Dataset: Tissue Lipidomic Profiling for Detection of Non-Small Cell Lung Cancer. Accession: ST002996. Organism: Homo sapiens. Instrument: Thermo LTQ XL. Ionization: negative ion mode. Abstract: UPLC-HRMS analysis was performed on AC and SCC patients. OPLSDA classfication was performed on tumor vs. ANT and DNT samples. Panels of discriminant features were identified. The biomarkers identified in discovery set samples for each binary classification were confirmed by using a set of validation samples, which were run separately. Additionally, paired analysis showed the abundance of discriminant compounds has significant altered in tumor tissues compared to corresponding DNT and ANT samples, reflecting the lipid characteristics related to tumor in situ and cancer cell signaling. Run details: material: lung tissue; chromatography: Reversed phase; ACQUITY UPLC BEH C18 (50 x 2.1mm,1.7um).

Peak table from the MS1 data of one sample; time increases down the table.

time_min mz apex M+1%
1.58 678.400 2.4e5 -
1.62 227.077 8.6e5 -
1.62 489.323 8.5e5 -
1.62 626.384 7.0e5 31
1.62 618.380 6.7e5 -
1.62 163.060 6.5e5 -
1.62 325.078 6.0e5 -
1.62 808.482 5.9e5 -
1.62 831.483 5.7e5 -
1.62 793.489 5.4e5 -
1.62 822.462 5.2e5 -
1.62 115.919 5.1e5 -
1.62 362.270 5.1e5 -
1.62 947.518 5.0e5 -
1.62 337.206 4.8e5 -
1.62 868.469 4.7e5 -
1.62 396.349 4.7e5 -
1.62 187.941 4.6e5 -
1.62 560.336 4.5e5 -
1.62 838.460 4.4e5 62
1.62 807.485 4.4e5 -
1.62 158.035 4.3e5 -
1.62 476.278 4.0e5 -
1.62 265.074 4.0e5 -
1.62 782.465 3.7e5 -
1.62 509.289 3.7e5 -
1.62 843.504 3.6e5 -
1.62 602.384 3.5e5 -
1.62 590.384 3.3e5 -
1.62 381.232 3.2e5 -
1.62 170.035 3.2e5 -
1.62 765.420 3.2e5 -
1.62 184.051 3.0e5 -
1.62 325.095 3.0e5 -
1.62 811.436 2.8e5 -
1.62 732.363 2.7e5 -
1.62 820.452 2.6e5 -
1.62 955.519 2.5e5 -
1.62 187.097 2.4e5 -
1.62 385.116 2.3e5 -
1.62 265.057 2.3e5 -
1.62 1016.563 2.3e5 -
1.62 1060.588 2.1e5 -
1.62 592.362 2.0e5 -
1.62 831.524 1.9e5 -
1.65 426.291 8.9e5 -
1.65 279.233 8.4e5 -
1.65 963.510 7.5e5 51
1.65 231.931 7.4e5 -
1.65 242.176 7.0e5 -
1.65 742.405 6.5e5 -
1.65 244.067 6.3e5 -
1.65 628.399 6.2e5 -
1.65 924.500 5.4e5 49
1.65 813.430 5.2e5 -
1.65 847.468 5.2e5 -
1.65 777.493 5.1e5 -
1.65 326.188 4.9e5 -
1.65 897.497 4.9e5 -
1.65 950.523 4.0e5 -
1.65 854.455 3.9e5 -
1.65 1034.573 3.7e5 -
1.65 511.293 3.7e5 -
1.65 533.324 3.5e5 -
1.65 890.501 3.3e5 -
1.65 131.035 2.8e5 -
1.65 511.364 2.7e5 -
1.65 145.051 2.7e5 -
1.65 534.322 2.6e5 -
1.65 137.023 2.1e5 -
1.67 857.500 8.5e5 53
1.67 451.265 6.4e5 -
1.67 908.506 6.4e5 45
1.67 634.372 5.7e5 -
1.67 896.505 4.8e5 -
1.67 794.497 4.7e5 -
1.67 824.479 4.5e5 -
1.67 978.549 4.4e5 65
1.67 354.302 4.4e5 -
1.67 608.357 4.1e5 -
1.67 864.479 4.0e5 -
1.67 899.508 3.7e5 -
1.67 775.478 3.6e5 -
1.67 865.479 3.6e5 -
1.67 630.379 3.4e5 -
1.67 894.489 3.4e5 -
1.67 1018.580 2.8e5 -
1.67 339.254 2.7e5 -
1.67 407.317 2.7e5 -
1.67 473.375 2.6e5 -
1.67 854.524 2.5e5 -
1.67 497.306 2.5e5 -
1.67 912.501 2.2e5 -
1.69 884.504 5.4e5 53
1.69 429.266 5.1e5 -
1.69 803.438 3.9e5 -
1.69 430.333 3.8e5 -
1.69 447.349 2.9e5 -
1.69 1032.558 2.8e5 -
1.69 878.496 2.8e5 -
1.71 768.483 7.9e5 34
1.71 403.262 7.6e5 -
1.71 509.331 5.4e5 -
1.71 445.331 4.7e5 -
1.71 459.360 4.2e5 -
1.71 809.501 4.1e5 -
1.71 827.507 3.8e5 -
1.71 606.379 3.4e5 -
1.71 644.395 3.3e5 -
1.71 402.302 3.1e5 -
1.71 823.474 3.1e5 -
1.71 652.400 2.5e5 -
1.71 159.030 2.3e5 -
1.71 832.492 2.0e5 -
1.71 920.507 1.8e5 -
1.73 675.398 4.7e5 -
1.73 541.322 3.4e5 -
1.73 290.213 2.7e5 -
1.73 537.416 2.6e5 -
1.73 155.035 2.3e5 -
1.73 945.501 1.5e5 -
1.76 318.244 2.7e5 -
1.76 934.524 2.4e5 -
1.76 1182.584 2.0e5 83
1.79 785.500 6.7e5 -
1.79 640.400 4.1e5 -
1.79 874.546 3.1e5 -
1.83 554.383 3.0e5 -
1.83 806.432 1.8e5 -
1.83 627.352 1.1e5 -
1.83 646.395 1.1e5 -
1.83 518.360 1.1e5 -
1.83 859.555 8.1e4 -
1.86 872.531 4.8e5 58
1.86 294.244 1.1e5 -
1.89 541.365 7.1e5 41
1.89 564.348 5.5e5 42
1.89 696.400 4.3e5 33
1.89 135.030 3.8e5 -
1.89 865.513 1.8e5 -
1.91 477.305 4.8e5 29
1.91 698.439 2.4e5 -
1.91 168.066 1.6e5 -
1.91 142.050 7.7e4 -
1.91 289.073 7.7e4 -
1.93 183.174 3.5e5 -
1.93 617.246 2.4e5 -
1.93 466.332 2.3e5 -
1.93 391.297 1.5e5 -
1.93 209.066 1.0e5 -
1.93 159.055 8.5e4 -
1.93 666.061 7.8e4 -
1.93 194.035 6.8e4 -
1.95 299.259 5.7e5 20
1.95 875.550 1.8e5 -
1.95 494.326 1.0e5 -
1.95 863.498 9.4e4 -
1.95 212.046 8.1e4 -
1.97 673.383 2.9e5 -
1.97 618.378 8.7e4 -
1.97 135.055 8.3e4 -
1.97 220.062 5.7e4 -
2.01 891.547 1.4e5 -
2.01 327.254 1.2e5 -
2.01 469.021 1.1e5 -
2.01 550.314 8.0e4 -
2.01 101.023 7.1e4 -
2.03 738.299 9.9e4 -
2.03 356.281 9.6e4 -
2.03 104.024 8.9e4 -
2.03 207.031 8.2e4 -
2.03 166.040 8.0e4 -
2.05 239.028 3.0e5 -
2.05 617.342 2.2e5 -
2.05 189.007 1.5e5 -
2.05 120.055 1.2e5 -
2.05 318.738 7.8e4 -
2.06 631.358 5.0e5 43
2.06 154.040 1.1e5 -
2.10 400.286 4.8e5 29
2.10 248.960 2.0e5 -
2.12 865.474 6.0e5 -
2.12 712.395 3.7e5 -
2.12 951.542 2.9e5 -
2.12 473.376 2.9e5 -
2.12 856.536 1.9e5 -
2.12 411.292 1.7e5 -
2.12 384.258 1.7e5 -
2.12 637.459 1.7e5 -
2.12 187.037 1.5e5 -
2.12 616.361 1.5e5 -
2.12 264.233 1.4e5 -
2.12 265.056 1.1e5 -
2.12 196.051 9.5e4 -
2.14 553.342 8.6e5 37
2.14 949.531 7.1e5 -
2.14 785.500 7.0e5 -
2.14 933.534 5.9e5 49
2.14 479.321 4.7e5 -
2.14 822.468 3.9e5 70
2.14 255.233 2.5e5 -
2.14 617.394 2.2e5 -
2.14 894.527 2.0e5 -
2.14 301.085 2.0e5 -
2.14 433.345 1.9e5 -
2.14 433.113 1.7e5 -
2.14 900.562 1.4e5 -
2.14 928.495 1.2e5 -
2.14 164.046 1.2e5 -
2.14 236.105 1.2e5 -
2.14 915.525 1.2e5 -
2.14 873.491 1.2e5 -
2.14 346.252 1.1e5 -
2.14 1171.656 8.9e4 -
2.14 116.927 8.8e4 -
2.16 507.315 6.2e5 28
2.16 840.478 6.0e5 -
2.16 862.508 5.8e5 40
2.16 801.495 5.6e5 -
2.16 859.514 4.9e5 46
2.16 857.502 4.8e5 76
2.16 851.508 4.8e5 41
2.16 881.499 3.7e5 -
2.16 883.515 3.0e5 -
2.16 1018.580 2.7e5 68
2.16 878.495 2.7e5 -
2.16 825.494 2.4e5 -
2.16 793.487 2.3e5 -
2.16 996.557 2.0e5 -
2.16 337.206 2.0e5 -
2.16 926.516 1.8e5 -
2.16 775.477 1.8e5 73
2.16 876.523 1.8e5 67
2.16 297.153 1.7e5 -
2.16 754.442 1.7e5 -
2.16 647.403 1.6e5 -
2.16 321.211 1.6e5 -
2.16 1028.599 1.5e5 -
2.16 1026.578 1.5e5 -
2.16 922.521 1.5e5 -
2.16 373.142 1.4e5 -
2.16 311.116 1.4e5 -
2.16 410.292 1.4e5 -
2.16 276.233 1.4e5 -
2.16 135.970 1.4e5 -
2.16 1078.597 1.3e5 -
2.16 260.983 1.3e5 -
2.16 260.058 1.2e5 -
2.16 918.572 1.1e5 -
2.16 1062.604 1.1e5 -
2.16 157.040 1.1e5 -
2.16 1060.590 1.1e5 -
2.16 334.275 1.1e5 -
2.16 296.068 1.0e5 -
2.16 129.054 8.6e4 -
2.18 325.184 9.0e5 22
2.18 244.067 8.9e5 -
2.18 850.546 8.3e5 52
2.18 812.510 8.3e5 56
2.18 278.093 6.9e5 -
2.18 846.514 6.5e5 46
2.18 830.520 6.0e5 45
2.18 293.176 5.9e5 21
2.18 866.495 5.8e5 63
2.18 311.169 5.3e5 27
2.18 811.513 4.9e5 -
2.18 794.499 4.8e5 51
2.18 139.006 4.5e5 -
2.18 512.359 4.3e5 36
2.18 783.483 3.9e5 -
2.18 803.509 3.8e5 -
2.18 529.349 3.7e5 -
2.18 483.323 3.7e5 42
2.18 892.511 3.6e5 49
2.18 340.130 3.6e5 -
2.18 1002.584 3.5e5 49
2.18 777.493 3.5e5 78
2.18 827.509 3.0e5 -
2.18 172.051 3.0e5 -
2.18 826.461 2.9e5 -
2.18 320.260 2.9e5 -
2.18 850.498 2.7e5 -
2.18 849.486 2.6e5 -
2.18 502.331 2.5e5 -
2.18 628.399 2.5e5 -
2.18 362.271 2.4e5 -
2.18 281.249 2.2e5 -
2.18 880.509 2.1e5 -
2.18 265.074 2.1e5 -
2.18 910.521 2.1e5 55
2.18 564.373 2.0e5 -
2.18 848.485 1.8e5 -
2.18 592.361 1.7e5 -
2.18 875.510 1.7e5 -
2.18 447.348 1.6e5 -
2.18 852.479 1.5e5 -
2.18 966.548 1.5e5 -
2.18 668.431 1.4e5 -
2.18 421.227 1.4e5 -
2.18 936.541 1.4e5 -
2.18 836.483 1.3e5 -
2.18 1016.563 1.3e5 -
2.18 200.046 1.3e5 -
2.18 174.066 1.2e5 -
2.18 978.547 1.2e5 -
2.18 437.307 1.2e5 -
2.18 152.034 9.7e4 -
2.18 381.232 9.0e4 -
2.18 226.036 8.7e4 -
2.20 431.328 9.2e5 32
2.20 249.079 7.9e5 -
2.20 835.513 7.2e5 49
2.20 810.497 6.4e5 -
2.20 332.260 6.4e5 26
2.20 809.499 6.1e5 -
2.20 844.499 5.2e5 -
2.20 309.174 3.7e5 -
2.20 376.286 3.2e5 -
2.20 792.484 2.3e5 -
2.20 856.471 2.3e5 -
2.20 248.082 2.2e5 -
2.20 390.302 1.9e5 -
2.20 885.528 1.8e5 -
2.20 188.046 1.7e5 -
2.20 906.529 1.5e5 -
2.20 864.478 1.5e5 -
2.20 1034.573 1.5e5 -
2.20 1044.595 1.5e5 -
2.20 904.511 1.3e5 -
2.20 962.553 1.2e5 -
2.20 233.047 9.2e4 -
2.20 495.369 8.6e4 -
2.22 583.352 3.6e5 39
2.22 856.500 3.5e5 -
2.22 596.371 2.7e5 -
2.22 1000.568 2.4e5 91
2.22 189.057 2.3e5 -
2.22 762.494 2.3e5 -
2.22 353.200 1.9e5 -
2.22 165.019 1.7e5 -
2.22 983.546 1.6e5 -
2.22 117.019 1.5e5 -
2.22 295.084 1.5e5 -
2.22 184.062 1.4e5 -
2.22 606.376 1.3e5 -
2.22 699.398 1.3e5 -
2.22 1010.585 1.2e5 -
2.24 462.326 2.4e5 -
2.24 308.984 1.7e5 -
2.24 684.425 1.5e5 -
2.24 289.073 1.1e5 -
2.26 488.341 3.4e5 -
2.26 207.067 2.8e5 -
2.26 173.046 2.6e5 -
2.26 138.018 2.5e5 -
2.26 356.260 2.3e5 -
2.26 929.580 1.9e5 -
2.26 430.296 1.6e5 -
2.26 603.402 1.6e5 -
2.27 610.368 6.4e5 27
2.27 597.372 1.6e5 -
2.27 154.040 1.3e5 -
2.27 221.046 1.3e5 -
2.27 232.988 1.2e5 -
2.27 140.011 1.1e5 -
2.27 369.121 1.1e5 -
2.27 875.550 1.0e5 -
2.27 227.057 9.7e4 -
2.27 116.927 9.3e4 -
2.29 1013.687 2.5e5 60
2.29 558.365 1.8e5 -
2.29 983.678 1.3e5 -
2.29 177.859 1.1e5 -
2.29 675.287 1.0e5 -
2.29 1046.607 9.9e4 -
2.29 212.849 9.8e4 -
2.29 182.081 9.4e4 -
2.29 173.035 8.7e4 -
2.29 380.086 8.7e4 -
2.31 807.422 5.1e5 45
2.31 969.662 2.6e5 88
2.31 997.693 2.3e5 -
2.31 180.859 1.8e5 -
2.31 341.270 1.7e5 -
2.31 531.346 1.2e5 -
2.31 1023.709 1.1e5 -
2.31 335.162 1.1e5 -
2.31 798.466 1.1e5 -
2.31 891.545 9.8e4 -
2.31 215.057 9.5e4 -
2.33 539.326 4.8e5 -
2.33 508.341 3.7e5 25
2.33 481.299 1.6e5 -
2.33 624.386 1.5e5 -
2.33 174.860 1.0e5 -
2.33 275.069 9.4e4 -
2.33 385.116 8.8e4 -
2.35 534.357 3.1e5 42
2.35 541.322 1.6e5 -
2.35 631.262 1.3e5 -
